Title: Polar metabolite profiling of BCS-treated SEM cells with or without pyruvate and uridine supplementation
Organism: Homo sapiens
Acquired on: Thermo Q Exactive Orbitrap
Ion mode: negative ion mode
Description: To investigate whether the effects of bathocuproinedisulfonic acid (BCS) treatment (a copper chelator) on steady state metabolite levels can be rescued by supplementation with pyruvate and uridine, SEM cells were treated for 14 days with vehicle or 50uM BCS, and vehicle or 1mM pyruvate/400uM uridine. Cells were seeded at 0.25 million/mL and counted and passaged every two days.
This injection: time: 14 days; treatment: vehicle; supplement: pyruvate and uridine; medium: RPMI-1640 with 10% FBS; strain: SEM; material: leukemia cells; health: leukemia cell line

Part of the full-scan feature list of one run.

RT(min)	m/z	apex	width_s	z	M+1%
3.81	275.013	3.9e5	13	-	-
3.84	106.995	1.2e6	9	-	-
3.84	136.004	1.2e6	40	-	-
3.84	259.970	9.9e5	10	-	-
3.84	191.020	9.0e5	48	-	-
3.84	258.024	8.1e5	7	-	-
3.86	155.976	1.1e6	21	-	-
3.89	812.923	1.2e6	18	-	-
3.89	87.996	1.0e6	7	-	-
3.89	111.020	8.7e5	10	-	-
3.89	618.957	7.2e5	11	-	-
3.89	261.958	7.1e5	32	-	-
3.90	396.010	5.5e5	7	-	-
3.91	153.988	1.2e6	16	-	-
3.91	168.045	7.9e5	12	-	-
3.93	257.865	6.9e5	9	-	-
3.93	106.995	1.5e6	9	-	-
3.93	152.985	1.2e6	6	-	-
3.93	200.013	7.0e5	12	-	-
3.96	184.023	5.6e5	15	-	-
3.98	263.973	2.8e5	7	-	-
3.98	152.984	1.5e6	6	-	-
3.98	138.942	5.8e5	6	-	-
4.00	260.013	5.1e5	9	-	-
4.01	87.996	1.3e6	9	-	-
4.01	114.968	1.1e6	13	-	-
4.01	258.025	8.8e5	9	-	-
4.03	152.971	1.2e6	10	-	-
4.03	185.960	1.2e6	10	-	-
4.03	594.978	1.2e6	47	-	-
4.03	128.964	1.0e6	43	-	-
4.03	198.986	8.3e5	12	-	-
4.03	233.976	7.1e5	6	-	-
4.06	232.986	1.5e6	13	-	-
4.06	364.992	4.9e5	7	-	-
4.08	243.988	6.3e5	9	-	-
4.08	273.961	4.5e5	13	-	-
4.08	812.923	1.1e6	9	-	-
4.10	394.740	9.4e5	6	-	-
4.10	263.973	3.6e5	7	-	-
4.11	197.977	1.2e6	18	-	-
4.11	189.991	1.1e6	6	-	-
4.11	586.992	1.1e6	23	-	-
4.11	206.990	1.1e6	9	-	-
4.11	212.017	1.0e6	19	-	-
4.11	205.974	8.8e5	13	-	-
4.11	241.974	7.8e5	4	-	-
4.13	152.982	1.3e6	9	-	-
4.18	235.977	1.5e6	4	-	-
4.18	155.976	1.5e6	10	-	-
4.18	214.995	1.2e6	19	-	-
4.20	258.018	1.6e6	8	-	-
4.20	230.946	1.2e6	7	-	-
4.22	262.983	1.6e6	4	-	-
4.22	395.188	1.5e6	5	-	-
4.23	824.910	1.4e6	10	-	-
4.23	88.106	9.4e5	7	-	-
4.23	150.002	8.0e5	7	-	-
4.23	198.986	7.4e5	12	-	-
4.25	273.961	6.0e5	13	-	-
4.25	258.998	1.5e6	12	-	-
4.25	202.987	1.2e6	10	-	-
4.30	164.017	1.2e6	12	-	-
4.32	112.987	1.5e6	6	-	-
4.32	140.990	9.6e5	13	-	-
4.32	154.993	9.4e5	10	-	-
4.34	278.983	8.5e5	20	-	-
4.34	261.220	6.0e5	16	-	-
4.35	170.958	1.1e6	12	-	-
4.35	167.988	8.3e5	10	-	-
4.35	175.975	7.5e5	6	-	-
4.40	257.938	1.5e6	6	-	-
4.42	134.047	1.4e6	12	-	-
4.42	229.016	1.3e6	29	-	-
4.42	795.940	1.3e6	7	-	-
4.42	173.026	8.1e5	6	-	-
4.44	307.022	1.4e6	10	-	-
4.44	275.012	6.6e5	3	-	-
4.45	243.985	1.6e6	20	-	-
4.45	176.984	1.2e6	10	-	-
4.47	260.013	7.8e5	9	-	-
4.47	310.976	6.7e5	4	-	-
4.47	294.961	9.4e5	4	-	-
4.50	353.975	1.4e6	23	-	-
4.50	88.106	1.4e6	19	-	-
4.52	586.992	1.3e6	16	-	-
4.52	306.842	7.7e5	11	-	-
4.54	364.992	8.1e5	11	-	-
4.54	78.905	1.2e6	39	-	-
4.54	170.991	1.2e6	7	-	-
4.57	823.915	1.5e6	6	-	-
4.57	257.937	1.4e6	7	-	-
4.57	246.985	9.6e5	15	-	-
4.57	198.013	8.3e5	6	-	-
4.59	154.993	1.6e6	9	-	-
4.62	108.003	9.4e5	13	-	-
4.62	201.996	8.8e5	6	-	-
4.64	278.983	1.5e6	11	-	-
4.64	255.233	1.2e6	9	-	-
4.64	138.942	1.0e6	19	-	-
